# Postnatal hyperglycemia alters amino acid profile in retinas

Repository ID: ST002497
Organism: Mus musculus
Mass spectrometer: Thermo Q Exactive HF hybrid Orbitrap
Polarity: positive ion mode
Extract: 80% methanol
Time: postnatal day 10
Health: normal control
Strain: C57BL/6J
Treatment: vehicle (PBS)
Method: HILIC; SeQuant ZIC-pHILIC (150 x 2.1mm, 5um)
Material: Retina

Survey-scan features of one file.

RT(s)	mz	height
164	159.0650	1.5e5
164	387.3195	1.3e5
164	500.3794	1.2e5
164	119.0493	1.2e5
164	507.1839	1.1e5
164	246.1519	9.8e4
164	237.1119	9.2e4
164	182.1286	8.2e4
164	790.3797	7.5e4
164	326.1783	7.3e4
164	302.2321	6.6e4
164	380.2329	5.8e4
164	330.1154	4.7e4
166	404.0607	2.4e5
166	210.1348	1.7e5
166	277.7114	1.6e5
166	387.0426	1.4e5
166	338.1414	1.3e5
166	272.2005	1.2e5
166	246.0977	1.0e5
166	200.1174	9.6e4
166	268.1884	8.5e4
166	323.1751	8.2e4
166	249.1117	7.4e4
166	448.3414	7.0e4
166	278.2474	7.0e4
166	93.0704	6.3e4
166	285.1329	6.1e4
166	342.1488	6.1e4
166	269.2107	5.5e4
166	428.3731	5.4e4
166	195.1014	5.4e4
166	250.1435	4.6e4
166	485.3581	4.5e4
166	294.1696	4.2e4
166	370.1726	4.0e4
167	177.1134	1.4e5
167	215.1574	1.3e5
167	209.0595	7.4e4
167	385.9871	6.1e4
167	213.1483	4.4e4
167	300.2319	3.8e4
169	158.1538	2.6e5
169	218.0665	1.5e5
169	225.1483	1.5e5
169	91.0548	1.3e5
169	241.0855	8.5e4
169	367.2686	7.0e4
169	286.1798	6.3e4
169	244.2267	6.3e4
169	249.1482	5.5e4
169	570.2825	4.8e4
169	227.1639	4.2e4
169	163.0751	3.7e4
170	524.3710	2.0e5
170	309.2267	1.8e5
170	213.0908	1.6e5
170	304.1803	1.5e5
170	482.3237	1.2e5
170	241.1729	1.2e5
170	426.3573	1.2e5
170	409.1613	1.1e5
170	192.1380	1.1e5
170	243.1271	1.1e5
170	568.3394	9.9e4
170	328.1540	8.6e4
170	181.1220	7.8e4
170	297.0722	7.7e4
170	214.1799	7.3e4
170	260.0769	7.3e4
170	335.2112	7.0e4
170	208.1905	6.9e4
170	544.3393	6.3e4
170	279.0928	5.9e4
170	265.1431	5.9e4
170	244.1858	5.8e4
170	420.2011	5.3e4
170	211.1690	5.2e4
170	363.9811	5.1e4
170	456.3163	4.9e4
170	290.2143	4.2e4
171	203.1209	2.3e5
171	361.9853	2.0e5
171	326.2532	2.0e5
171	172.1693	1.1e5
171	236.1277	9.2e4
171	256.1694	7.0e4
171	298.1467	5.8e4
171	828.5511	5.3e4
171	424.3415	4.8e4
171	237.1484	4.7e4
171	217.1067	4.0e4
171	290.0739	3.4e4
171	223.1327	3.3e4
173	272.1311	2.5e5
173	400.3417	2.2e5
173	369.3512	1.7e5
173	255.1585	1.0e5
173	331.2044	9.1e4
173	233.1172	8.4e4
173	224.1851	7.4e4
173	370.3545	7.3e4
173	229.0736	5.3e4
173	239.1636	4.0e4
173	260.1311	3.9e4
175	251.1273	2.6e5
175	358.9794	2.5e5
175	276.1381	1.7e5
175	522.3552	1.3e5
175	360.9773	1.2e5
175	207.1587	1.2e5
175	180.1592	1.2e5
175	502.2923	9.8e4
175	219.1379	9.1e4
175	351.1554	9.1e4
175	180.0310	7.9e4
175	190.0497	7.4e4
175	224.1276	6.8e4
175	334.0828	6.4e4
175	201.1273	6.1e4
175	398.2743	6.1e4
175	218.1538	5.7e4
175	234.1337	5.4e4
175	357.9556	5.2e4
175	310.1038	4.9e4
175	255.0075	4.5e4
175	258.1694	3.6e4
175	628.3247	3.5e4
176	202.1223	2.4e5
176	258.1156	2.3e5
176	332.0846	1.2e5
176	252.0713	1.2e5
176	237.8990	1.2e5
176	262.1223	1.1e5
176	152.0260	9.8e4
176	149.0596	9.6e4
176	398.3259	8.2e4
176	211.0963	7.7e4
176	462.2878	6.7e4
176	222.0416	5.2e4
176	360.9908	5.1e4
176	480.3077	4.9e4
176	449.3849	4.8e4
176	200.1642	4.7e4
176	454.2926	4.4e4
177	216.1955	1.6e5
177	171.1888	9.3e4
177	204.1050	9.1e4
177	189.0464	8.4e4
177	336.1193	6.5e4
177	188.1642	5.1e4
177	228.1228	4.8e4
177	268.2111	4.4e4
177	353.4302	3.5e4
179	223.0964	2.1e5
179	196.1443	1.4e5
179	163.0306	1.0e5
179	241.1537	8.1e4
179	222.8125	6.9e4
179	226.1930	6.8e4
179	151.0306	4.9e4
179	313.1753	4.8e4
179	270.1120	3.9e4
179	133.8434	2.8e4
180	253.9790	2.5e5
180	217.1227	1.3e5
180	224.0193	1.1e5
180	215.0957	1.0e5
180	214.1569	9.5e4
180	476.3064	9.1e4
180	165.0464	9.0e4
180	256.1654	8.6e4
180	104.1074	7.5e4
180	518.3214	6.6e4
180	234.1490	6.1e4
180	225.1361	5.7e4
180	394.2949	5.4e4
180	186.1487	5.2e4
180	230.2478	5.1e4
180	204.1379	5.0e4
180	437.3482	4.8e4
180	206.1172	4.5e4
180	237.8336	4.4e4
180	246.1698	4.2e4
180	904.7883	4.0e4
180	200.1391	3.9e4
180	383.2171	3.7e4
180	395.3378	3.6e4
180	182.1174	3.1e4
180	170.0963	3.1e4
180	356.2790	3.0e4
180	144.1019	2.9e4
180	228.1596	2.8e4
180	246.1327	2.7e4
181	324.0829	2.3e5
181	279.1333	1.6e5
181	130.0321	1.6e5
181	368.2790	1.3e5
181	267.1811	1.0e5
181	172.1461	8.9e4
